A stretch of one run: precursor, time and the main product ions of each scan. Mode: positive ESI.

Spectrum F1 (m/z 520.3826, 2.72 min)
(112.0926,7)
(133.0854,14)
(177.1133,26)
(181.0500,7)
(219.1022,9)
(221.1402,24)
(265.1616,8)
(309.1907,13)
(327.1986,7)
(337.1103,9)
(415.2542,23)
(503.3061,100)
(504.3074,30)
(505.3116,10)

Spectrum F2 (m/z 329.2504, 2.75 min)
(105.0310,40)
(127.1086,17)
(149.0600,100)
(155.1095,39)
(158.0939,30)
(159.0975,19)
(175.1177,57)
(251.1745,23)
(277.1129,23)
(294.1783,23)
(301.1033,20)
(311.1267,18)
(313.2004,22)
(327.2144,24)

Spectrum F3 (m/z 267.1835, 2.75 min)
(123.0788,45)
(130.0690,21)
(145.0969,22)
(174.0679,22)
(179.0762,21)
(193.0872,21)
(219.0297,21)
(244.0538,21)
(244.7439,22)
(249.1131,23)
(249.1476,28)
(265.0339,21)
(265.1059,42)
(265.1400,100)

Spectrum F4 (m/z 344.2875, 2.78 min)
(105.0333,61)
(127.0397,12)
(140.0470,14)
(153.0565,10)
(163.0754,92)
(164.0800,18)
(181.0493,100)
(182.0533,12)
(185.1644,34)
(186.1685,14)
(199.0570,14)
(213.1581,40)
(325.0912,22)
(326.0980,13)

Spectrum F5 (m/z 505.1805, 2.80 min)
(119.0885,37)
(121.0639,33)
(131.0527,38)
(181.0485,63)
(182.0491,41)
(247.0966,53)
(254.1677,32)
(255.0156,46)
(300.1220,35)
(354.1455,32)
(359.0944,35)
(365.1368,46)
(372.1382,33)
(502.1212,100)

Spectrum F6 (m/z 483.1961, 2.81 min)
(138.0328,9)
(140.0445,8)
(151.0381,10)
(152.0406,6)
(153.0528,13)
(181.0492,100)
(182.0549,12)
(199.0585,19)
(231.0648,24)
(241.0697,9)
(283.0804,6)
(325.0905,12)
(326.0947,6)
(343.1000,31)

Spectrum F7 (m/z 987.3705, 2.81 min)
(181.0500,20)
(222.0443,10)
(246.1008,12)
(249.1076,12)
(292.1226,10)
(343.1020,10)
(344.1090,10)
(365.0798,10)
(505.1305,100)
(506.1404,43)
(507.1318,15)
(507.1719,17)
(746.8473,11)
(983.2218,10)

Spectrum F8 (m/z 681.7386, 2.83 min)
(131.0915,7)
(169.0877,8)
(177.1110,9)
(185.1635,9)
(309.1099,10)
(337.1051,44)
(338.1093,18)
(355.0293,8)
(365.1370,100)
(366.1368,18)
(369.2170,7)
(427.1541,8)
(615.2251,11)
(680.0182,7)

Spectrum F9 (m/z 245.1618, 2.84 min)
(91.0528,8)
(97.1015,13)
(107.0864,20)
(125.0958,77)
(126.0991,11)
(143.1102,8)
(153.0902,14)
(162.0631,8)
(171.1014,100)
(189.1110,33)
(190.1169,9)
(207.1359,10)
(211.1328,12)
(227.1257,31)

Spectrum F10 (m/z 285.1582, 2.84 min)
(96.0927,33)
(111.0467,36)
(120.0583,34)
(121.1063,33)
(137.0983,44)
(157.0501,34)
(163.0748,36)
(181.0570,34)
(223.1272,77)
(232.0536,37)
(241.0748,34)
(265.1415,59)
(266.1129,34)
(283.1486,100)

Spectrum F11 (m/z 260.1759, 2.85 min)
(97.1017,26)
(119.0371,38)
(125.0946,34)
(130.0645,30)
(160.0601,100)
(161.0709,40)
(171.0995,47)
(172.0636,36)
(173.0644,26)
(188.0583,25)
(189.1147,29)
(227.1276,43)
(245.1393,60)
(258.1724,90)

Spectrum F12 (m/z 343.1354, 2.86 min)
(105.0334,22)
(109.0295,14)
(110.0339,9)
(137.0214,7)
(155.0703,11)
(163.0756,100)
(164.0792,15)
(177.0913,11)
(181.0497,96)
(182.0527,21)
(199.0603,7)
(325.0905,28)
(326.0918,9)
(341.1891,15)

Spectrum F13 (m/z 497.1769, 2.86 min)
(110.0366,3)
(125.0594,3)
(140.0473,5)
(153.0543,9)
(167.0713,3)
(171.0642,3)
(181.0495,100)
(182.0521,12)
(199.0598,10)
(200.0623,3)
(297.1448,3)
(325.0890,10)
(326.0965,2)
(343.1027,25)

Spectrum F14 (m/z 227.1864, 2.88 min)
(99.0450,18)
(99.0787,25)
(109.1012,51)
(123.0804,33)
(125.0953,21)
(127.0748,36)
(127.1117,72)
(133.1027,24)
(137.0918,17)
(151.1121,100)
(155.1056,25)
(169.1228,41)
(191.1427,39)
(209.1526,97)

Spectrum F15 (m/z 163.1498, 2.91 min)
(90.0655,4)
(100.9911,4)
(101.0965,24)
(103.0525,4)
(105.0339,32)
(106.0378,8)
(107.0708,100)
(108.0730,10)
(109.0754,7)
(133.0634,4)
(135.0779,5)
(139.9908,4)
(142.0663,5)
(145.0202,8)

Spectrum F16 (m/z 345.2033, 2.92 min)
(105.0330,3)
(122.0368,5)
(123.0442,3)
(133.0632,5)
(137.0596,18)
(163.0751,13)
(164.0781,3)
(181.0482,4)
(182.0510,3)
(182.1062,6)
(185.1151,100)
(186.1184,10)
(295.1333,5)
(327.1592,3)

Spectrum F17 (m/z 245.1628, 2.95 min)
(97.1008,14)
(107.0859,9)
(125.0964,89)
(133.1035,6)
(135.0822,6)
(143.1090,8)
(153.0925,12)
(171.1018,100)
(172.1050,13)
(189.1129,34)
(214.0851,10)
(219.0884,7)
(227.1278,56)
(228.1301,6)

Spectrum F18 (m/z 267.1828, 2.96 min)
(119.0885,22)
(125.0986,22)
(182.1074,100)
(184.0982,25)
(189.1301,35)
(191.1078,25)
(208.9922,23)
(209.0986,25)
(229.1399,25)
(237.1057,24)
(247.1386,24)
(249.1432,40)
(256.0764,25)
(265.1439,63)

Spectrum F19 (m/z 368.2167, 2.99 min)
(129.0257,10)
(148.0491,39)
(155.1075,9)
(156.1046,10)
(157.0899,10)
(195.1364,9)
(215.1392,12)
(218.1291,25)
(236.1386,100)
(237.1416,16)
(271.0855,10)
(273.1025,9)
(274.1057,10)
(366.1376,52)

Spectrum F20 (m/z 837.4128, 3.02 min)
(145.0666,25)
(167.0691,21)
(173.0595,21)
(190.0598,31)
(205.0870,42)
(217.0855,28)
(265.1063,100)
(266.1110,17)
(315.0816,25)
(330.1101,23)
(331.1135,14)
(383.1529,20)
(401.1602,77)
(402.1613,22)

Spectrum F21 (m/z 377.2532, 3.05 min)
(107.0845,7)
(110.1023,10)
(125.0958,18)
(136.1193,7)
(171.1020,100)
(172.1029,7)
(179.0731,9)
(189.1118,74)
(193.1584,14)
(194.1634,10)
(211.1702,6)
(212.1737,8)
(213.1773,8)
(323.1888,7)

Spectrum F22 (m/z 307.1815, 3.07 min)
(99.0405,33)
(109.0984,36)
(122.0380,36)
(149.0927,36)
(159.1201,37)
(183.0530,42)
(191.0859,36)
(206.1220,34)
(235.0284,45)
(242.1042,37)
(273.0928,36)
(286.1318,39)
(301.0977,36)
(305.1347,100)

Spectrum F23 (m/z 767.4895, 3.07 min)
(260.1526,11)
(393.1944,11)
(395.2040,100)
(396.2075,15)
(439.2004,11)
(463.2711,12)
(464.3095,11)
(474.6750,10)
(517.3131,12)
(549.3141,12)
(643.3044,11)
(660.3762,10)
(725.7526,10)
(746.3425,10)

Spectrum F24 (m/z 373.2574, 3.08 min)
(95.0851,6)
(107.0851,6)
(109.1013,17)
(119.0851,7)
(133.0995,9)
(135.1165,29)
(137.0964,8)
(151.1474,8)
(175.1480,23)
(193.1594,29)
(194.1643,7)
(209.1567,7)
(211.1690,100)
(212.1736,16)

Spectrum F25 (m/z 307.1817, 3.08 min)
(98.9554,36)
(110.0599,39)
(121.0865,44)
(131.1142,41)
(141.0987,41)
(147.0843,44)
(160.0871,38)
(174.9661,43)
(215.0925,39)
(220.1049,41)
(247.0858,43)
(259.0824,41)
(265.0952,41)
(305.1320,100)

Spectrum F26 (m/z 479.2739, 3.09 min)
(107.0497,100)
(131.0487,22)
(133.0659,18)
(147.0780,17)
(171.0800,21)
(187.1089,54)
(269.1013,24)
(281.1550,58)
(282.1569,25)
(299.1642,45)
(306.1559,21)
(323.1688,19)
(324.1008,19)
(331.1552,35)

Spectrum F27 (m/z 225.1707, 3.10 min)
(119.0848,9)
(121.1007,9)
(137.0975,8)
(141.0892,8)
(145.1026,8)
(151.1122,11)
(165.1319,8)
(189.1271,10)
(191.0005,9)
(202.1108,7)
(207.0307,13)
(207.1389,100)
(208.0349,8)
(208.1411,17)

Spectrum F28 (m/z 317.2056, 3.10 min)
(105.0340,36)
(107.0489,100)
(108.0540,10)
(133.0632,34)
(145.0624,14)
(149.0592,59)
(150.0620,26)
(176.1166,11)
(181.0691,12)
(187.1117,27)
(238.1568,8)
(245.0704,9)
(245.1669,8)
(281.1586,9)

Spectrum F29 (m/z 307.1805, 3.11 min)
(108.0602,85)
(123.0835,82)
(161.0949,76)
(201.1114,82)
(207.0993,76)
(211.0986,76)
(211.1448,88)
(214.1166,85)
(223.1181,76)
(223.1745,76)
(233.0631,76)
(247.0836,100)
(247.1353,85)
(305.1335,91)

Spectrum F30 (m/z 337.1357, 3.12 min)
(103.0536,25)
(118.0881,27)
(121.0624,26)
(155.0802,26)
(187.0836,24)
(198.0608,26)
(199.0723,23)
(249.0865,29)
(254.0535,23)
(258.1039,23)
(258.2253,23)
(268.0949,32)
(291.7929,25)
(335.1826,100)

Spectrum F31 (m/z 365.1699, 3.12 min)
(105.0351,40)
(145.0681,49)
(147.1180,40)
(227.0976,44)
(238.0893,47)
(238.1537,44)
(244.1157,51)
(283.0992,45)
(291.2056,44)
(309.6762,49)
(327.2410,42)
(331.1622,45)
(347.1763,58)
(363.1824,100)

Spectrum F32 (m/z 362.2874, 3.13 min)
(105.0372,27)
(163.0757,100)
(164.0787,23)
(167.0749,20)
(176.0672,10)
(218.0742,11)
(251.2064,22)
(289.1733,16)
(308.2260,16)
(312.0847,11)
(326.2321,11)
(329.1113,24)
(330.1034,11)
(333.1351,11)

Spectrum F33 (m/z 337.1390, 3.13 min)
(111.0445,30)
(181.0434,40)
(192.1006,99)
(192.9980,31)
(207.0592,29)
(209.1162,56)
(216.0821,28)
(245.1077,30)
(263.0628,30)
(280.0918,29)
(283.1535,83)
(301.1672,35)
(317.0549,32)
(335.1819,100)

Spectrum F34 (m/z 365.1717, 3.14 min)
(153.0811,63)
(169.0157,51)
(201.0832,49)
(214.1137,49)
(238.1476,53)
(239.1305,51)
(243.1474,51)
(248.1395,69)
(249.1398,63)
(291.0597,49)
(345.2183,51)
(347.0901,51)
(354.6619,55)
(363.2167,100)

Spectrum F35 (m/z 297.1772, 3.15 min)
(105.0693,20)
(107.0491,47)
(108.0508,7)
(133.0653,100)
(134.0673,13)
(147.0867,6)
(153.0872,8)
(167.0672,8)
(177.0904,7)
(191.1076,27)
(193.0891,8)
(202.1391,6)
(208.0819,6)
(257.2428,15)

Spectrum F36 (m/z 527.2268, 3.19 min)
(110.0362,3)
(125.0603,4)
(140.0468,3)
(153.0543,9)
(154.0616,4)
(181.0497,100)
(182.0523,10)
(185.0809,19)
(186.0834,4)
(199.0598,16)
(325.0924,7)
(343.1021,18)
(344.1055,6)
(365.1371,4)

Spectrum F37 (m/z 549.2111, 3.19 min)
(181.0487,16)
(183.0650,16)
(185.0827,14)
(233.0756,34)
(337.1029,100)
(337.1692,13)
(338.1103,19)
(339.1068,15)
(342.1886,11)
(345.1152,20)
(365.1340,15)
(454.1154,16)
(546.1561,15)
(546.6523,19)

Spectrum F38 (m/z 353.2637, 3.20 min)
(110.9776,25)
(115.0570,27)
(147.0410,30)
(171.1000,37)
(181.0810,40)
(185.1126,29)
(189.0902,29)
(191.0694,25)
(195.1171,25)
(228.1027,25)
(233.0633,31)
(319.1567,30)
(351.1756,100)
(351.2185,99)

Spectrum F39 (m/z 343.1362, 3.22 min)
(105.0336,72)
(106.0367,10)
(149.0597,33)
(150.9856,14)
(163.0752,100)
(164.0782,20)
(181.0495,51)
(199.0577,10)
(238.0544,22)
(238.9993,10)
(239.0580,11)
(265.0163,47)
(283.0267,42)
(325.0927,10)

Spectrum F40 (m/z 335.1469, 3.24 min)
(105.0326,17)
(145.0193,8)
(149.0660,12)
(150.0630,10)
(186.0430,8)
(230.0698,100)
(249.0347,9)
(262.0513,7)
(267.0539,9)
(277.1856,7)
(285.0659,10)
(297.2081,12)
(313.0570,7)
(319.1921,9)

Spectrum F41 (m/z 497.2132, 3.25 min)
(125.0598,11)
(127.0397,4)
(151.0394,100)
(152.0433,10)
(153.0529,9)
(154.0638,5)
(169.0504,15)
(170.0539,5)
(185.0809,26)
(253.0739,5)
(295.0815,18)
(297.1488,5)
(313.0922,37)
(314.0917,5)

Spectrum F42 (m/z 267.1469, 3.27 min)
(131.0844,24)
(139.0747,21)
(142.9800,22)
(147.1179,23)
(149.1313,20)
(151.1168,25)
(153.1302,25)
(161.1351,24)
(175.1501,21)
(184.0493,22)
(191.1094,29)
(203.1360,41)
(231.0952,20)
(265.1404,100)

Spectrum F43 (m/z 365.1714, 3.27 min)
(99.0463,51)
(132.0606,58)
(147.8351,60)
(163.1149,63)
(195.0945,63)
(216.0936,65)
(219.0587,60)
(232.1774,56)
(243.0953,56)
(251.1276,100)
(291.2020,56)
(309.1985,86)
(349.1987,79)
(363.1700,86)

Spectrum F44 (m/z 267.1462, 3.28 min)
(105.0330,41)
(119.0525,29)
(137.0585,25)
(147.0445,25)
(149.0658,32)
(155.1148,25)
(157.0449,25)
(180.0815,28)
(225.0467,30)
(233.1511,38)
(235.1073,27)
(247.0790,31)
(249.1484,51)
(265.1431,100)

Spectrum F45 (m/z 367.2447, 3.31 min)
(113.1031,6)
(148.0431,5)
(183.0689,5)
(183.1012,5)
(195.1025,9)
(243.0983,7)
(251.1258,30)
(253.0972,6)
(271.1344,5)
(290.1106,5)
(309.1658,20)
(310.1725,6)
(365.1360,100)
(365.1895,9)

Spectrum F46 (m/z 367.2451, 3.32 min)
(123.1165,6)
(163.1099,6)
(195.0446,6)
(243.0979,10)
(247.0665,6)
(251.1255,29)
(266.0996,6)
(284.0969,6)
(291.1589,7)
(293.1396,8)
(309.1685,33)
(310.1707,8)
(365.1346,100)
(365.1930,16)

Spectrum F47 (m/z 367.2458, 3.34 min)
(125.0545,5)
(182.1070,5)
(185.1148,8)
(209.0782,5)
(209.1156,5)
(233.0671,6)
(251.1242,21)
(255.1257,6)
(265.1408,7)
(309.1725,20)
(321.1343,5)
(349.1971,5)
(365.1359,100)
(365.1942,21)

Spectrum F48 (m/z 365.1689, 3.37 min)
(113.0312,37)
(173.1325,32)
(217.1414,31)
(228.1626,32)
(237.0871,31)
(243.1030,37)
(251.1271,100)
(252.1321,32)
(257.1433,36)
(258.0751,32)
(275.1302,35)
(297.1325,31)
(309.1664,41)
(363.1822,47)

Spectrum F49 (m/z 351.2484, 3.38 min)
(109.0401,30)
(135.0804,36)
(155.0347,50)
(203.0737,39)
(235.0924,100)
(271.1212,71)
(283.0893,36)
(289.1346,37)
(307.1433,62)
(315.2047,34)
(316.2115,35)
(326.1100,32)
(349.1682,51)
(349.2009,54)

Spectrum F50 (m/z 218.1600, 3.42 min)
(101.0604,11)
(105.0310,2)
(111.0439,19)
(129.0548,24)
(130.0598,4)
(137.0956,4)
(147.0457,2)
(165.0910,5)
(173.0810,4)
(183.1013,8)
(199.1060,2)
(201.1125,100)
(202.1139,24)
(203.1156,5)

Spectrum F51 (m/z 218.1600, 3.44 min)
(111.0426,16)
(129.0549,20)
(134.0561,4)
(139.0326,4)
(147.0624,5)
(155.0671,7)
(165.0913,6)
(180.1964,3)
(183.1021,14)
(183.1481,3)
(197.0743,3)
(199.0583,6)
(201.1112,100)
(202.1136,31)

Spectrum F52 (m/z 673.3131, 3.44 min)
(91.0538,15)
(123.0416,17)
(137.0585,27)
(151.0393,72)
(152.0424,21)
(169.0499,12)
(181.0495,100)
(283.0757,13)
(295.1309,12)
(313.0914,66)
(314.1013,17)
(327.1606,18)
(331.1536,28)
(343.0991,39)

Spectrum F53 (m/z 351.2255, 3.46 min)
(121.0690,29)
(123.0416,58)
(133.1138,28)
(139.0401,38)
(154.1237,36)
(170.0563,35)
(171.0633,93)
(181.1330,56)
(192.1017,46)
(222.0768,39)
(225.1123,35)
(333.2073,39)
(349.1658,94)
(349.1955,100)

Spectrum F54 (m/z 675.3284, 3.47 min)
(131.0869,11)
(151.0388,100)
(152.0412,13)
(163.0804,11)
(169.0490,28)
(181.0470,16)
(295.0849,10)
(313.0915,100)
(314.0891,18)
(327.1603,15)
(335.1825,10)
(337.1026,20)
(365.1375,55)
(533.3218,10)

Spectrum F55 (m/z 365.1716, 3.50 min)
(108.9944,42)
(124.0870,40)
(127.0054,45)
(154.9985,50)
(167.0730,66)
(185.1003,40)
(227.0947,40)
(243.1018,100)
(244.1065,40)
(249.1851,53)
(278.0634,45)
(316.1266,45)
(347.1855,44)
(363.1785,94)

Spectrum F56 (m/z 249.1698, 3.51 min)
(119.0819,46)
(120.9989,43)
(141.0915,56)
(144.0210,44)
(149.0905,41)
(149.1373,41)
(206.1202,46)
(207.0935,46)
(210.0656,56)
(211.0636,41)
(215.0965,100)
(215.1420,41)
(229.2119,43)
(247.0877,67)

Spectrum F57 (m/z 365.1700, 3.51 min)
(165.1018,44)
(178.0912,42)
(179.0690,45)
(199.0807,42)
(201.0875,45)
(209.1128,45)
(229.0765,58)
(268.1242,69)
(293.2143,50)
(341.2216,45)
(347.2198,63)
(350.1715,44)
(363.1422,71)
(363.1790,100)

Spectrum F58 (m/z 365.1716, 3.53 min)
(107.0910,24)
(185.1142,29)
(193.0629,30)
(195.0986,65)
(225.1288,34)
(243.0944,36)
(251.1204,23)
(251.2033,33)
(260.0851,26)
(279.0956,23)
(307.1483,40)
(346.2377,32)
(363.1751,100)
(363.2168,46)

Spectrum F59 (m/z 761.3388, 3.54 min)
(107.0473,12)
(110.0369,17)
(119.0494,21)
(167.0679,19)
(181.0486,100)
(182.0513,32)
(205.0883,12)
(265.1040,16)
(330.1104,15)
(337.1052,12)
(343.1036,33)
(351.2217,16)
(401.1546,22)
(419.2419,15)

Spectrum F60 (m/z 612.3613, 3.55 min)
(107.0497,27)
(115.0393,22)
(133.0491,11)
(259.0756,16)
(283.1703,100)
(284.1721,24)
(307.1692,44)
(308.1757,26)
(349.1773,17)
(361.1787,17)
(373.1718,12)
(379.1929,22)
(415.2102,11)
(433.2614,11)

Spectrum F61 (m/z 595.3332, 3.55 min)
(107.0500,26)
(131.0501,24)
(133.0522,18)
(172.0823,18)
(283.1699,48)
(307.1705,100)
(308.1694,34)
(331.1706,23)
(349.1783,54)
(361.1842,21)
(373.1815,29)
(379.1896,28)
(409.2056,16)
(415.2138,16)

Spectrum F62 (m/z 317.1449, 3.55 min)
(105.0349,14)
(106.0380,11)
(107.0489,9)
(111.0822,7)
(124.9878,8)
(149.0587,100)
(150.0623,33)
(158.9953,11)
(189.0025,9)
(223.2101,8)
(275.1533,9)
(299.1510,10)
(304.1037,7)
(315.1746,14)

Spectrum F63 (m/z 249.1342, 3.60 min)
(106.0646,47)
(107.0518,46)
(121.1027,53)
(125.1012,49)
(151.1151,49)
(171.0094,60)
(173.0927,51)
(200.0918,47)
(203.0758,46)
(209.0984,46)
(220.0959,67)
(228.7455,46)
(247.0741,51)
(247.1290,100)

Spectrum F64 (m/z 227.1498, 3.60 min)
(97.0304,13)
(105.0342,13)
(107.0864,19)
(119.0862,14)
(135.1166,45)
(136.1206,13)
(139.0736,14)
(145.1005,16)
(149.0618,19)
(155.0826,13)
(163.1115,88)
(164.1169,28)
(181.1230,80)
(209.1164,100)

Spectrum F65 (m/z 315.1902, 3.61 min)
(105.0346,44)
(106.0372,5)
(107.0489,37)
(108.0540,5)
(133.0645,18)
(142.0923,5)
(147.0770,9)
(149.0596,100)
(150.0618,6)
(171.0796,5)
(209.0524,5)
(216.0586,6)
(298.1841,7)
(315.1868,5)

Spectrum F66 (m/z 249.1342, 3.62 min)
(135.0824,82)
(135.1124,100)
(147.0818,96)
(161.0963,82)
(171.0458,93)
(171.0688,93)
(177.0473,93)
(189.1009,86)
(194.1072,82)
(215.0224,86)
(219.1236,86)
(226.0411,86)
(238.0310,86)
(247.1696,86)

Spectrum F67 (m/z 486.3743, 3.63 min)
(103.0760,88)
(129.0958,44)
(147.1001,100)
(173.1187,66)
(177.1119,39)
(179.0052,39)
(211.1303,48)
(232.0139,39)
(265.1566,39)
(298.1238,43)
(336.1790,44)
(342.2176,41)
(439.1415,41)
(469.2977,74)

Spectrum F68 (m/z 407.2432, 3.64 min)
(105.0718,72)
(111.0801,79)
(127.0278,44)
(153.0737,46)
(209.1272,46)
(227.1307,67)
(251.1248,61)
(269.1377,54)
(347.0494,47)
(351.1758,67)
(376.1223,46)
(405.1434,70)
(405.1880,68)
(405.2301,100)

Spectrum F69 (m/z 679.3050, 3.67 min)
(95.0871,12)
(324.2598,11)
(334.2048,10)
(335.1962,9)
(337.1070,40)
(337.2007,11)
(338.1183,14)
(340.1060,10)
(365.1359,100)
(366.1406,28)
(483.7978,10)
(566.5635,10)
(608.6827,10)
(644.0504,12)

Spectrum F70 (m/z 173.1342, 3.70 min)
(95.0862,32)
(96.0878,9)
(97.0716,9)
(109.1027,24)
(113.0584,12)
(114.0595,8)
(119.0843,24)
(127.1126,12)
(137.0958,24)
(138.0964,13)
(155.1069,100)
(156.1081,20)
(167.0724,9)
(171.1008,11)

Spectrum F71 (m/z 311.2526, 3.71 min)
(109.1021,21)
(127.1091,49)
(135.1149,19)
(151.0365,22)
(155.1070,40)
(175.1476,26)
(177.1242,22)
(193.1595,68)
(209.1169,44)
(211.1700,100)
(217.1530,22)
(275.2017,60)
(293.2126,58)
(309.2021,22)

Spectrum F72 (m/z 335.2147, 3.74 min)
(105.0719,42)
(147.0988,44)
(149.0593,74)
(150.0610,100)
(151.0620,47)
(159.1150,44)
(201.1595,40)
(209.1618,40)
(220.1168,42)
(235.0070,39)
(237.1302,39)
(247.1355,44)
(285.1035,49)
(333.1325,40)

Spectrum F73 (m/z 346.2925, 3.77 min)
(107.0868,13)
(131.0857,14)
(148.1237,14)
(149.0980,18)
(163.0760,21)
(164.0776,17)
(169.1225,13)
(193.1587,17)
(211.1687,49)
(275.2014,16)
(293.2122,40)
(294.2152,21)
(311.2219,100)
(321.0974,16)

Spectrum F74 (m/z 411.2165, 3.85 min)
(105.0331,2)
(160.9901,5)
(179.0017,3)
(217.0836,100)
(218.0862,11)
(223.0801,10)
(224.0831,2)
(232.0848,3)
(311.1219,7)
(312.1250,3)

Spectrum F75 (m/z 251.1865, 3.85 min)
(105.0311,20)
(123.0416,24)
(155.1075,23)
(156.0972,21)
(160.9890,21)
(179.0053,23)
(199.0556,21)
(213.0155,22)
(230.1131,25)
(230.1342,30)
(233.1511,38)
(238.1293,21)
(240.1248,25)
(249.1475,100)

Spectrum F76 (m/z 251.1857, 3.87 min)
(80.9409,40)
(104.0572,47)
(112.9922,38)
(116.9973,43)
(164.1019,41)
(167.1058,43)
(175.1175,41)
(200.1285,47)
(225.0975,52)
(229.1247,60)
(231.9323,40)
(232.1352,48)
(233.1532,79)
(249.1427,100)

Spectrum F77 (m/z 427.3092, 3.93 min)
(108.0147,61)
(123.0789,59)
(123.1165,63)
(179.0610,59)
(183.1038,59)
(209.8465,66)
(231.0789,59)
(307.2315,66)
(317.1559,59)
(346.6714,71)
(393.1802,68)
(408.1860,61)
(425.2162,98)
(425.2524,100)

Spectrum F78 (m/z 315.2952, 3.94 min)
(105.0340,20)
(127.0747,3)
(149.0587,39)
(150.0617,5)
(171.0926,4)
(205.0242,3)
(212.2010,100)
(213.1023,3)
(213.2061,18)
(220.1107,3)
(227.1466,3)
(267.0345,3)
(290.9985,3)
(313.1622,10)

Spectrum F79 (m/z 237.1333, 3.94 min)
(95.0875,22)
(100.1396,18)
(105.0329,49)
(134.0583,18)
(149.0973,20)
(163.0744,100)
(164.0769,21)
(175.1501,22)
(185.1381,18)
(198.0775,20)
(213.9245,20)
(220.1321,50)
(224.0366,22)
(226.1188,20)

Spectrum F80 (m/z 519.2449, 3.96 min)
(129.0301,46)
(152.9851,51)
(227.1246,68)
(281.1421,53)
(283.1486,68)
(293.1755,46)
(323.0793,67)
(351.0576,47)
(375.0742,47)
(400.1858,100)
(400.6759,58)
(402.1748,46)
(507.4992,47)
(510.0122,60)

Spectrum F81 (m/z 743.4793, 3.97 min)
(107.0485,13)
(109.1024,8)
(151.1095,9)
(163.0639,8)
(380.8299,8)
(383.2807,10)
(384.2917,11)
(401.2902,100)
(402.2995,20)
(526.3146,10)
(540.7445,9)
(646.3837,8)
(694.4242,10)
(740.7787,9)

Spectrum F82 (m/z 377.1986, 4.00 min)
(105.0319,11)
(160.9929,8)
(173.0478,6)
(179.0011,8)
(219.0358,4)
(249.0998,4)
(258.0999,100)
(259.1046,10)
(260.0956,6)
(277.0721,6)
(295.0836,12)
(313.0915,7)
(334.0509,3)
(341.2533,4)

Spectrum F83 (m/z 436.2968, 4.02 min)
(111.0431,8)
(113.0595,4)
(155.0704,32)
(156.0737,10)
(217.1090,9)
(227.1313,5)
(231.1280,5)
(245.1366,7)
(261.1360,5)
(389.1821,8)
(390.1816,9)
(401.2195,6)
(433.2067,100)
(434.2106,88)

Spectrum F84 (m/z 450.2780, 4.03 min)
(111.0446,4)
(155.0707,12)
(236.0806,8)
(389.1806,3)
(433.2082,100)
(434.2102,19)
(435.2133,4)

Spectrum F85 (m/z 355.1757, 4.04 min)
(145.0206,3)
(155.0709,8)
(163.0281,4)
(211.0645,2)
(214.0877,4)
(223.0766,2)
(235.7939,3)
(236.0809,100)
(237.0858,6)
(238.0760,3)
(258.1048,3)
(273.0642,12)
(317.2104,3)
(353.1971,2)

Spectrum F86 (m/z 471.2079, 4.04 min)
(130.9639,16)
(131.0800,19)
(149.0586,18)
(197.1302,18)
(228.0966,18)
(233.0788,52)
(236.0809,19)
(260.9323,17)
(261.1086,100)
(325.1413,16)
(345.1519,18)
(352.1763,16)
(455.2216,18)
(468.2569,16)

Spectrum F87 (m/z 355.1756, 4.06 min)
(110.0285,8)
(154.0741,6)
(173.0860,10)
(189.1256,6)
(192.0820,10)
(214.0963,7)
(236.0810,100)
(237.0768,9)
(258.0995,17)
(260.0978,7)
(273.0678,14)
(291.0803,8)
(353.1900,7)
(353.2264,9)

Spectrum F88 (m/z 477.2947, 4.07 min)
(105.0332,45)
(106.0365,7)
(117.0912,20)
(118.0954,4)
(123.0460,3)
(163.0753,100)
(164.0785,13)
(215.1313,2)
(239.1287,96)
(240.1292,19)
(261.1080,4)
(277.1589,3)
(443.2133,3)
(445.2519,3)

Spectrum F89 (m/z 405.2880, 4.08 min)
(125.0977,14)
(171.1009,34)
(189.1107,11)
(217.1434,66)
(218.1474,13)
(219.1530,8)
(227.1284,34)
(245.1379,92)
(246.1425,18)
(247.1447,7)
(313.2040,6)
(369.2253,34)
(387.2383,100)
(388.2435,17)

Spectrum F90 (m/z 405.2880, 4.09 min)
(125.0977,14)
(149.0536,9)
(171.1001,35)
(189.1134,10)
(195.1084,8)
(217.1433,64)
(227.1289,23)
(228.1331,10)
(245.1387,88)
(246.1430,19)
(369.2263,39)
(387.2376,100)
(388.2430,34)
(403.2725,10)

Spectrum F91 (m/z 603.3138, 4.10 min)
(238.0217,6)
(245.1387,7)
(261.1096,34)
(287.1109,12)
(309.2038,5)
(357.8930,5)
(363.1595,5)
(365.1356,100)
(366.1414,17)
(437.0896,5)
(485.6579,5)
(487.0787,5)
(527.4736,6)
(541.5583,6)

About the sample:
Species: Homo sapiens
Acquired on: maXis
Preparation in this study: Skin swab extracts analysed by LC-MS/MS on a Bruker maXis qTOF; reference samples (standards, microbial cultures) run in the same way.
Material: skin swab
Study: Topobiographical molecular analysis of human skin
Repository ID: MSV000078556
